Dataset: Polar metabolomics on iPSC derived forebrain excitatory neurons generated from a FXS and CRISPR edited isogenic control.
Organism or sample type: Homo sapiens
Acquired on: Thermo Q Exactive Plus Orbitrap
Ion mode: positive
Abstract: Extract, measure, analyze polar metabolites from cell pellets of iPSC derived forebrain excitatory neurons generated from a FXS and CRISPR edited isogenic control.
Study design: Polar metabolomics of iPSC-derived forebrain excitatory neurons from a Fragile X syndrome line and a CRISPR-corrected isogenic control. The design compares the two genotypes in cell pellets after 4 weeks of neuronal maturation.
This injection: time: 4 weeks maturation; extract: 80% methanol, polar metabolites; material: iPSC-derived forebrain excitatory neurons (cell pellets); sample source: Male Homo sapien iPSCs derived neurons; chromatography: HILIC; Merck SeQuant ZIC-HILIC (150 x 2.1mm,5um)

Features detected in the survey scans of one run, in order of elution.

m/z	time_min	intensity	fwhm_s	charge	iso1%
146.165	7.25	6.3e4	25	-	-
261.088	7.25	6.2e4	26	-	-
234.918	7.25	5.1e4	10	-	-
133.097	7.25	4.6e4	23	-	-
105.070	7.25	4.3e4	20	-	-
134.118	7.25	4.2e4	22	-	-
171.138	7.25	3.9e4	22	-	-
128.090	7.25	3.9e4	19	-	-
180.138	7.25	3.4e4	19	-	-
137.107	7.25	3.2e4	16	-	-
102.128	7.27	3.2e5	25	-	-
137.065	7.27	9.7e4	32	-	-
137.984	7.27	8.4e4	14	-	-
144.927	7.27	8.0e4	22	-	-
155.118	7.27	7.5e4	33	-	-
202.921	7.27	6.2e4	13	-	-
136.950	7.27	4.9e4	12	-	-
199.015	7.27	4.7e4	9	-	-
221.186	7.27	4.4e4	12	-	-
220.925	7.27	4.2e4	12	-	-
274.910	7.27	3.8e4	7	-	-
208.170	7.27	3.2e4	12	-	-
102.092	7.30	2.7e5	19	-	-
163.110	7.30	2.2e5	13	-	-
156.991	7.30	2.1e5	48	-	-
103.039	7.30	1.1e5	13	-	-
186.944	7.30	7.7e4	13	-	-
229.118	7.30	5.0e4	23	-	-
393.297	7.30	4.8e4	20	-	-
104.073	7.30	4.0e4	9	-	-
178.086	7.30	3.5e4	13	-	-
221.074	7.30	3.2e4	20	-	-
222.149	7.30	2.8e4	12	-	-
73.077	7.32	3.5e5	45	-	-
164.067	7.32	2.2e5	45	-	-
146.980	7.32	2.1e5	25	-	-
118.091	7.32	1.2e5	17	-	-
125.038	7.32	9.9e4	19	-	-
85.077	7.32	9.7e4	42	-	-
141.051	7.32	8.9e4	27	-	-
224.113	7.32	7.8e4	23	-	-
112.051	7.32	6.4e4	45	-	-
122.006	7.32	5.7e4	14	-	-
155.081	7.32	5.5e4	52	-	-
316.188	7.32	4.7e4	9	-	-
82.014	7.32	4.3e4	9	-	-
154.123	7.32	4.0e4	32	-	-
263.196	7.32	3.8e4	12	-	-
183.113	7.32	3.7e4	13	-	-
193.108	7.32	3.4e4	17	-	-
205.086	7.32	2.9e4	16	-	-
97.992	7.35	3.0e5	29	-	-
213.123	7.35	1.2e5	33	-	-
89.108	7.35	9.8e4	26	-	-
405.199	7.35	9.3e4	26	-	-
203.223	7.35	8.7e4	27	-	-
152.071	7.35	6.2e4	27	-	-
105.066	7.35	5.0e4	36	-	-
167.093	7.35	4.6e4	36	-	-
274.187	7.35	4.4e4	17	-	-
131.082	7.35	3.8e4	41	-	-
149.071	7.35	3.4e4	9	-	-
228.123	7.35	2.8e4	20	-	-
98.072	7.37	4.4e5	16	-	-
303.137	7.37	1.3e5	17	-	-
115.123	7.37	1.2e5	40	-	-
152.082	7.37	9.6e4	40	-	-
120.091	7.37	6.2e4	36	-	-
416.373	7.37	6.0e4	17	-	-
166.134	7.37	5.5e4	26	-	-
150.103	7.37	5.1e4	38	-	-
209.128	7.37	4.9e4	23	-	-
160.133	7.37	3.8e4	7	-	-
113.090	7.37	3.4e4	14	-	-
108.056	7.37	3.1e4	26	-	-
195.113	7.37	3.0e4	10	-	-
139.018	7.39	4.2e5	35	-	-
173.092	7.39	3.3e5	16	-	-
76.076	7.39	1.3e5	49	-	-
88.022	7.39	1.2e5	39	-	-
162.091	7.39	8.2e4	10	-	-
244.129	7.39	6.9e4	16	-	-
89.035	7.39	6.5e4	13	-	-
261.127	7.39	5.2e4	16	-	-
162.098	7.39	4.7e4	13	-	-
147.124	7.39	4.6e4	9	-	-
104.111	7.39	4.2e4	17	-	-
143.118	7.39	3.8e4	25	-	-
169.142	7.39	3.7e4	14	-	-
177.113	7.39	3.7e4	10	-	-
206.154	7.39	3.4e4	16	-	-
178.098	7.39	3.4e4	9	-	-
84.056	7.39	3.2e4	23	-	-
385.128	7.42	9.2e4	13	-	-
123.092	7.42	3.5e4	16	-	-
150.027	7.42	3.3e4	32	-	-
276.066	7.42	3.2e4	6	-	-
74.024	7.44	2.8e5	10	-	-
75.027	7.44	2.1e5	12	-	-
167.052	7.44	8.6e4	9	-	-
292.035	7.44	7.9e4	16	-	-
421.105	7.44	7.6e4	10	-	-
101.017	7.44	6.8e4	12	-	-
428.275	7.44	5.2e4	20	-	-
167.118	7.44	4.8e4	29	-	-
397.045	7.44	4.0e4	9	-	-
244.118	7.44	2.5e4	10	-	-
147.022	7.47	4.5e5	14	-	-
123.055	7.47	4.0e5	43	-	-
174.149	7.47	1.3e5	9	-	-
144.102	7.47	1.2e5	65	-	-
220.133	7.47	9.8e4	38	-	-
179.154	7.47	9.5e4	33	-	-
141.102	7.47	8.9e4	7	-	-
119.086	7.47	8.1e4	25	-	-
234.185	7.47	7.0e4	29	-	-
284.197	7.47	6.4e4	22	-	-
220.071	7.47	5.6e4	10	-	-
204.009	7.47	4.7e4	10	-	-
101.116	7.47	4.6e4	25	-	-
132.056	7.47	4.6e4	43	-	-
247.129	7.49	1.4e5	12	-	-
148.043	7.49	1.2e5	14	-	-
118.091	7.49	1.1e5	27	-	-
161.096	7.49	9.5e4	38	-	-
245.026	7.49	6.3e4	12	-	-
167.082	7.49	4.3e4	12	-	-
150.128	7.52	2.2e5	22	-	-
166.097	7.52	5.3e4	40	-	-
269.039	7.52	4.9e4	9	-	-
98.072	7.54	3.6e5	14	-	-
181.061	7.54	2.9e5	12	-	-
80.948	7.54	1.9e5	30	-	-
140.082	7.54	1.4e5	39	-	-
203.103	7.54	7.8e4	10	-	-
163.133	7.54	5.2e4	29	-	-
215.158	7.54	4.0e4	33	-	-
283.165	7.54	3.4e4	22	-	-
373.321	7.54	2.8e4	10	-	-
259.092	7.56	4.7e5	12	1	12
107.061	7.56	2.1e5	43	-	-
122.097	7.56	1.2e5	58	-	-
118.082	7.56	1.2e5	28	-	-
168.064	7.56	1.0e5	13	-	-
138.066	7.56	9.2e4	40	-	-
149.082	7.56	7.9e4	30	-	-
277.083	7.56	7.8e4	9	-	-
186.160	7.56	7.1e4	20	-	-
246.054	7.56	7.0e4	10	-	-
82.945	7.56	6.7e4	30	-	-
185.128	7.56	6.6e4	32	-	-
98.985	7.56	5.2e4	19	-	-
109.101	7.56	4.7e4	41	-	-
172.169	7.56	4.6e4	38	-	-
201.123	7.56	4.3e4	20	-	-
217.105	7.56	3.6e4	16	-	-
119.093	7.56	3.4e4	13	-	-
180.086	7.59	2.6e5	10	-	-
127.050	7.59	1.1e5	16	-	-
276.144	7.59	8.4e4	10	-	-
379.164	7.59	7.8e4	9	-	-
159.157	7.59	6.7e4	16	-	-
146.060	7.59	5.3e4	41	-	-
175.098	7.59	5.2e4	19	-	-
214.942	7.59	5.2e4	20	-	-
97.040	7.59	5.2e4	38	-	-
96.058	7.59	5.0e4	7	-	-
123.092	7.59	4.1e4	10	-	-
218.984	7.59	4.0e4	7	-	-
226.107	7.59	3.4e4	20	-	-
209.103	7.59	3.1e4	13	-	-
247.058	7.61	2.1e5	10	-	-
319.093	7.61	9.6e4	10	-	-
151.050	7.61	6.6e4	9	-	-
192.087	7.61	6.2e4	33	-	-
141.006	7.61	5.8e4	22	-	-
191.058	7.61	4.5e4	12	-	-
196.133	7.61	4.4e4	14	-	-
123.080	7.61	4.1e4	19	-	-
215.103	7.61	3.4e4	16	-	-
164.070	7.61	3.3e4	19	-	-
297.111	7.64	3.8e5	12	1	10
166.061	7.64	2.2e5	13	-	-
87.092	7.64	1.1e5	55	-	-
276.107	7.64	1.1e5	10	-	-
129.055	7.64	9.0e4	25	-	-
195.088	7.64	5.2e4	23	-	-
115.958	7.64	4.5e4	25	-	-
218.102	7.64	4.5e4	29	-	-
150.066	7.64	4.4e4	30	-	-
188.130	7.64	3.7e4	23	-	-
205.082	7.64	3.6e4	12	-	-
135.081	7.64	3.5e4	7	-	-
175.090	7.64	3.1e4	22	-	-
158.154	7.66	3.9e5	25	-	-
189.123	7.66	1.8e5	23	-	-
168.100	7.66	1.5e5	13	-	-
168.057	7.66	1.2e5	14	-	-
183.086	7.66	8.6e4	22	-	-
168.149	7.66	6.4e4	19	-	-
